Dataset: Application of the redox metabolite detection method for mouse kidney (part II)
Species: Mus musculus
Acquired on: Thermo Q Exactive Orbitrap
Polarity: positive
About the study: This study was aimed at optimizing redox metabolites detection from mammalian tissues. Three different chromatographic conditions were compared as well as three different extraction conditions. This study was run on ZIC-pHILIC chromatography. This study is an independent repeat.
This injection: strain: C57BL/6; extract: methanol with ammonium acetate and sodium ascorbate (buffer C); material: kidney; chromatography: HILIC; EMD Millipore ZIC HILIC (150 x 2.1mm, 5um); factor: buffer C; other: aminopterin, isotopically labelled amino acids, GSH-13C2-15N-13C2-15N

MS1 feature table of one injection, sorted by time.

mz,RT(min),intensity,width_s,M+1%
622.033,9.98,3.9e5,9,-
275.160,9.98,3.6e5,13,-
367.017,9.98,3.5e5,8,-
497.116,9.98,3.4e5,17,-
315.129,9.98,2.8e5,12,-
296.160,9.98,2.7e5,11,-
294.028,9.98,2.7e5,14,-
643.092,9.98,2.5e5,11,-
347.156,9.98,2.2e5,7,-
705.582,9.98,1.7e5,12,-
421.335,9.98,1.7e5,17,-
250.093,10.01,4.5e5,30,-
336.140,10.01,3.9e5,14,-
184.089,10.01,3.9e5,7,-
468.017,10.01,3.3e5,13,-
321.165,10.01,2.6e5,11,-
450.005,10.01,2.3e5,11,-
302.182,10.01,2.1e5,12,-
381.187,10.01,1.7e5,14,-
741.126,10.01,1.2e5,9,-
450.019,10.04,7.7e5,13,-
218.078,10.04,5.7e5,13,-
497.057,10.04,3.2e5,12,-
458.081,10.04,2.9e5,13,-
307.150,10.04,2.0e5,15,-
145.061,10.04,2.0e5,9,-
287.135,10.04,1.6e5,14,-
358.135,10.04,1.4e5,9,-
506.014,10.04,1.2e5,9,-
167.154,10.04,1.2e5,47,-
309.165,10.04,1.1e5,12,-
275.052,10.08,1.2e6,15,-
310.113,10.08,7.0e5,14,-
339.070,10.08,4.6e5,12,-
482.198,10.08,4.4e5,12,-
238.092,10.08,3.7e5,20,-
483.150,10.08,3.6e5,11,-
284.053,10.08,2.6e5,16,-
752.072,10.08,2.2e5,12,-
508.109,10.08,2.0e5,14,-
544.457,10.08,2.0e5,56,-
146.045,10.08,1.7e5,25,-
272.124,10.08,1.6e5,11,-
758.570,10.08,1.4e5,24,-
642.033,10.08,1.1e5,9,-
337.079,10.11,1.3e6,15,14
348.213,10.11,9.1e5,17,19
360.150,10.11,7.4e5,22,-
164.055,10.11,7.1e5,18,-
202.107,10.11,6.3e5,15,-
97.028,10.11,4.2e5,15,-
246.156,10.11,3.7e5,31,-
216.098,10.11,3.0e5,16,-
516.426,10.11,2.7e5,84,-
342.070,10.11,2.6e5,13,-
373.173,10.11,2.2e5,14,-
388.182,10.11,2.2e5,19,-
457.169,10.11,2.0e5,15,-
320.052,10.11,1.9e5,9,-
246.145,10.11,1.8e5,11,-
350.156,10.11,1.8e5,13,-
308.127,10.11,1.7e5,15,-
792.591,10.11,1.6e5,32,-
259.092,10.11,1.5e5,13,-
273.156,10.11,1.4e5,11,-
572.067,10.11,1.2e5,9,-
320.110,10.11,1.1e5,9,-
210.061,10.15,1.3e6,21,9
192.050,10.15,1.1e6,27,9
212.043,10.15,1.0e6,13,-
281.149,10.15,8.2e5,13,21
345.142,10.15,7.8e5,13,-
347.025,10.15,6.3e5,15,-
138.055,10.15,5.4e5,17,-
288.155,10.15,4.4e5,15,-
277.116,10.15,3.9e5,15,-
322.066,10.15,3.5e5,13,-
405.009,10.15,3.5e5,15,-
295.059,10.15,3.4e5,17,-
422.036,10.15,3.0e5,15,-
327.086,10.15,2.7e5,15,-
286.176,10.15,2.6e5,15,-
213.016,10.15,2.5e5,13,-
337.041,10.15,2.3e5,13,-
242.079,10.15,2.3e5,11,-
488.395,10.15,1.7e5,76,-
168.065,10.15,1.7e5,15,-
148.080,10.15,1.6e5,19,-
735.572,10.15,1.5e5,41,-
300.057,10.15,1.4e5,15,-
954.105,10.15,1.3e5,9,-
443.130,10.15,1.2e5,9,-
304.114,10.15,1.0e5,11,-
361.073,10.15,9.4e4,11,-
420.163,10.19,9.3e5,30,-
630.071,10.19,8.2e5,17,23
188.055,10.19,7.4e5,15,-
228.071,10.19,5.6e5,19,-
112.050,10.19,5.1e5,15,-
142.050,10.19,4.2e5,15,-
146.980,10.19,4.1e5,154,-
256.102,10.19,3.8e5,13,-
324.059,10.19,3.3e5,15,-
589.148,10.19,2.9e5,13,-
360.061,10.19,2.6e5,13,-
206.079,10.19,2.3e5,15,-
625.116,10.19,2.2e5,13,-
319.161,10.19,1.8e5,11,-
227.064,10.19,1.7e5,15,-
332.138,10.19,1.7e5,15,-
172.152,10.19,1.6e5,68,-
215.016,10.19,1.5e5,17,-
163.075,10.19,1.4e5,73,-
125.071,10.19,1.3e5,65,-
172.116,10.19,1.3e5,71,-
322.124,10.19,1.1e5,13,-
511.097,10.22,6.8e5,15,-
428.176,10.22,5.7e5,13,-
615.155,10.22,3.9e5,13,-
171.005,10.22,2.8e5,13,-
342.213,10.22,2.2e5,13,-
652.053,10.22,1.9e5,13,-
248.124,10.22,1.8e5,11,-
822.433,10.22,1.6e5,9,-
208.045,10.22,1.6e5,130,-
361.208,10.22,1.1e5,11,-
375.151,10.22,1.0e5,9,-
191.066,10.26,1.3e6,13,-
126.103,10.26,1.2e6,26,-
357.123,10.26,9.4e5,19,16
320.034,10.26,8.5e5,17,-
233.027,10.26,6.7e5,19,-
282.118,10.26,5.5e5,17,-
305.145,10.26,5.0e5,13,-
260.053,10.26,3.9e5,13,-
217.191,10.26,3.8e5,17,-
527.159,10.26,3.8e5,22,-
664.172,10.26,3.7e5,11,-
281.116,10.26,3.2e5,11,-
358.208,10.26,3.1e5,24,-
330.202,10.26,3.1e5,13,-
450.158,10.26,3.1e5,13,-
300.166,10.26,3.1e5,15,-
365.105,10.26,3.0e5,28,-
284.196,10.26,2.7e5,79,-
172.072,10.26,2.4e5,17,-
333.202,10.26,2.3e5,13,-
271.128,10.26,1.9e5,13,-
385.146,10.26,1.9e5,11,-
279.101,10.26,1.7e5,67,-
288.119,10.26,1.7e5,17,-
333.165,10.26,1.6e5,13,-
387.152,10.26,1.6e5,11,-
421.335,10.26,1.4e5,26,-
274.176,10.26,1.4e5,11,-
320.145,10.26,1.2e5,15,-
226.056,10.26,1.2e5,13,-
228.018,10.26,1.2e5,17,-
336.087,10.26,1.1e5,15,-
436.342,10.26,1.1e5,28,-
131.034,10.26,9.4e4,13,-
174.998,10.26,9.2e4,9,-
296.043,10.26,9.0e4,9,-
309.181,10.26,8.9e4,15,-
237.196,10.26,8.6e4,11,-
231.097,10.29,1.2e6,15,10
182.165,10.29,6.5e5,117,-
451.240,10.29,5.5e5,15,18
357.080,10.29,3.1e5,11,-
165.087,10.29,2.9e5,15,-
375.224,10.29,2.8e5,15,-
336.008,10.29,2.6e5,11,-
276.155,10.29,2.6e5,15,-
277.046,10.29,2.6e5,13,-
371.229,10.29,2.4e5,15,-
295.150,10.29,2.2e5,15,-
286.095,10.29,2.1e5,22,-
332.156,10.29,1.9e5,15,-
263.160,10.29,1.5e5,22,-
304.150,10.29,1.2e5,11,-
325.143,10.29,1.2e5,32,-
367.121,10.29,1.1e5,9,-
363.151,10.29,1.1e5,9,-
205.118,10.29,1.0e5,13,-
90.055,10.29,8.5e4,15,-
314.171,10.29,8.2e4,19,-
175.082,10.33,1.1e6,17,-
303.166,10.33,6.7e5,15,-
318.129,10.33,3.5e5,22,-
180.087,10.33,3.2e5,17,-
267.134,10.33,3.0e5,17,-
237.108,10.33,2.5e5,45,-
376.172,10.33,2.5e5,13,-
439.142,10.33,1.8e5,9,-
231.011,10.33,1.8e5,13,-
170.012,10.33,1.6e5,13,-
332.193,10.33,1.4e5,15,-
303.112,10.33,1.4e5,11,-
301.150,10.33,1.3e5,13,-
335.074,10.33,1.1e5,11,-
326.171,10.33,9.6e4,13,-
351.176,10.33,9.4e4,15,-
74.024,10.33,9.3e4,17,-
568.185,10.33,8.7e4,11,-
206.113,10.37,6.1e5,15,-
697.102,10.37,4.7e5,11,-
146.165,10.37,4.3e5,17,-
241.118,10.37,3.8e5,13,-
332.145,10.37,3.7e5,15,-
235.038,10.37,3.6e5,15,-
278.987,10.37,3.6e5,11,-
290.084,10.37,2.8e5,11,-
231.026,10.37,2.6e5,15,-
324.191,10.37,2.2e5,13,-
274.103,10.37,2.1e5,15,-
369.213,10.37,1.9e5,11,-
253.008,10.37,1.6e5,17,-
265.009,10.37,1.4e5,9,-
289.175,10.37,1.4e5,11,-
387.010,10.37,1.3e5,9,-
232.043,10.37,1.2e5,11,-
288.191,10.37,1.2e5,9,-
239.149,10.37,1.1e5,17,-
120.011,10.37,1.1e5,9,-
464.373,10.37,1.1e5,28,-
393.018,10.37,9.6e4,9,-
330.008,10.37,8.2e4,19,-
289.150,10.40,1.2e6,13,17
321.129,10.40,1.0e6,17,15
337.160,10.40,8.3e5,13,14
589.078,10.40,4.4e5,11,-
287.135,10.40,3.6e5,13,-
271.140,10.40,3.1e5,13,-
352.114,10.40,3.1e5,15,-
275.171,10.40,3.0e5,11,-
427.031,10.40,1.9e5,13,-
296.950,10.40,1.5e5,13,-
269.106,10.40,1.4e5,17,-
388.124,10.40,1.3e5,15,-
138.049,10.40,1.3e5,13,-
245.038,10.40,1.3e5,9,-
532.121,10.40,1.3e5,9,-
314.134,10.40,1.0e5,11,-
333.974,10.40,9.7e4,11,-
304.114,10.40,8.9e4,9,-
130.086,10.40,8.6e4,22,-
143.107,10.40,8.5e4,24,-
234.077,10.40,8.2e4,13,-
151.983,10.40,7.8e4,9,-
309.165,10.44,5.6e5,15,-
512.056,10.44,4.5e5,11,-
394.112,10.44,3.1e5,15,-
233.042,10.44,3.1e5,13,-
437.203,10.44,3.1e5,9,-
248.087,10.44,2.9e5,30,-
298.176,10.44,2.4e5,11,-
176.164,10.44,2.2e5,24,-
257.124,10.44,2.2e5,13,-
414.160,10.44,1.8e5,13,-
467.187,10.44,1.3e5,9,-
248.053,10.44,1.2e5,19,-
204.134,10.44,1.2e5,11,-
427.219,10.44,1.2e5,15,-
328.011,10.44,1.0e5,24,-
349.135,10.47,6.7e5,24,17
272.089,10.47,6.2e5,15,-
383.105,10.47,6.0e5,15,-
382.050,10.47,3.5e5,11,-
631.093,10.47,3.4e5,9,-
362.156,10.47,3.1e5,17,-
262.150,10.47,2.9e5,15,-
614.143,10.47,2.5e5,15,-
292.114,10.47,2.4e5,17,-
748.299,10.47,2.0e5,17,-
353.207,10.47,1.9e5,17,-
290.170,10.47,1.7e5,30,-
372.213,10.47,1.5e5,13,-
398.156,10.47,1.4e5,11,-
284.160,10.47,1.3e5,13,-
325.092,10.47,1.2e5,11,-
185.990,10.47,1.1e5,19,-
302.171,10.47,1.1e5,26,-
806.569,10.47,1.1e5,28,-
128.071,10.47,1.0e5,15,-
409.122,10.47,9.6e4,11,-
374.062,10.47,9.1e4,9,-
610.184,10.47,8.8e4,35,-
304.186,10.47,8.3e4,13,-
124.059,10.47,7.8e4,17,-
238.038,10.51,6.3e5,17,-
278.098,10.51,6.0e5,15,-
221.077,10.51,4.1e5,13,-
220.003,10.51,4.0e5,17,-
372.046,10.51,3.2e5,13,-
322.124,10.51,1.8e5,11,-
569.056,10.51,1.7e5,13,-
319.186,10.51,1.6e5,13,-
343.012,10.51,1.6e5,13,-
213.016,10.51,1.4e5,15,-
407.269,10.51,1.2e5,24,-
760.585,10.51,1.1e5,28,-
264.144,10.51,1.1e5,13,-
295.165,10.51,1.1e5,17,-
329.182,10.51,1.0e5,28,-
492.201,10.51,8.9e4,13,-
446.046,10.55,5.5e5,13,-
565.084,10.55,4.8e5,11,-
120.966,10.55,2.1e5,22,-
253.103,10.55,1.7e5,43,-
143.023,10.55,1.2e5,13,-
376.146,10.55,8.9e4,11,-
241.154,10.55,8.5e4,22,-
151.096,10.55,8.2e4,17,-
246.108,10.58,1.0e6,22,10
286.176,10.58,9.5e5,15,16
232.140,10.58,6.0e5,22,-
271.105,10.58,5.4e5,17,-
272.060,10.58,5.3e5,37,-
465.078,10.58,3.1e5,17,-
545.987,10.58,2.9e5,13,-
422.978,10.58,2.3e5,17,-
142.021,10.58,1.9e5,11,-
299.970,10.58,1.8e5,19,-
446.178,10.58,1.5e5,13,-
314.123,10.58,1.4e5,15,-
587.066,10.58,1.3e5,9,-
532.188,10.58,1.2e5,11,-
473.904,10.58,1.2e5,19,-
504.172,10.58,1.2e5,11,-
447.347,10.58,1.1e5,22,-
888.816,10.58,9.3e4,9,-
444.960,10.58,8.9e4,15,-
179.991,10.58,8.3e4,11,-
195.968,10.58,8.0e4,11,-
261.155,10.62,9.4e5,19,14
402.056,10.62,8.7e5,13,8
434.142,10.62,5.6e5,15,-
176.961,10.62,4.9e5,17,-
384.150,10.62,4.4e5,19,-
309.075,10.62,3.4e5,19,-
284.121,10.62,2.4e5,19,-
347.229,10.62,2.3e5,15,-
272.068,10.62,1.9e5,26,-
325.062,10.62,1.9e5,30,-
543.075,10.62,1.8e5,11,-
283.967,10.62,1.6e5,19,-
190.034,10.62,1.5e5,50,-
502.944,10.62,1.5e5,11,-
311.164,10.62,1.3e5,26,-
179.982,10.62,1.3e5,15,-
200.032,10.62,1.3e5,13,-
379.936,10.62,1.3e5,9,-
177.958,10.62,1.2e5,17,-
245.113,10.62,1.2e5,13,-
203.007,10.62,1.2e5,15,-
136.931,10.62,1.2e5,15,-
211.200,10.62,1.1e5,32,-
159.149,10.62,1.1e5,41,-
245.124,10.62,1.0e5,22,-
888.983,10.62,9.8e4,9,-
218.984,10.62,9.3e4,11,-
457.926,10.62,9.3e4,9,-
392.166,10.62,8.0e4,13,-
263.123,10.65,5.3e5,26,-
212.032,10.65,2.7e5,13,-
306.094,10.65,2.5e5,13,-
305.109,10.65,2.3e5,13,-
145.049,10.65,2.0e5,15,-
278.063,10.65,1.9e5,17,-
170.021,10.65,1.8e5,15,-
424.038,10.65,1.6e5,13,-
209.059,10.65,1.0e5,11,-
256.927,10.65,8.4e4,13,-
109.028,10.69,4.6e5,15,-
398.043,10.69,1.2e5,9,-
435.145,10.69,1.0e5,9,-
401.918,10.69,1.0e5,17,-
155.107,10.69,9.2e4,11,-
251.185,10.69,8.6e4,26,-
335.073,10.73,8.1e5,15,13
283.019,10.73,5.7e5,15,-
263.052,10.73,3.4e5,13,-
303.118,10.73,2.6e5,32,-
225.071,10.73,2.1e5,110,-
290.087,10.73,2.1e5,11,-
379.238,10.73,2.0e5,78,-
142.948,10.73,1.8e5,19,-
207.005,10.73,1.6e5,13,-
430.862,10.73,1.4e5,13,-
267.133,10.73,1.4e5,11,-
426.070,10.73,1.3e5,19,-
353.155,10.73,1.3e5,13,-
944.147,10.73,1.2e5,11,-
235.169,10.73,1.0e5,19,-
128.107,10.73,8.5e4,30,-
127.039,10.73,8.4e4,19,-
383.229,10.76,9.7e5,15,22
333.176,10.76,6.9e5,15,16
887.127,10.76,5.8e5,15,38
325.160,10.76,4.5e5,22,-
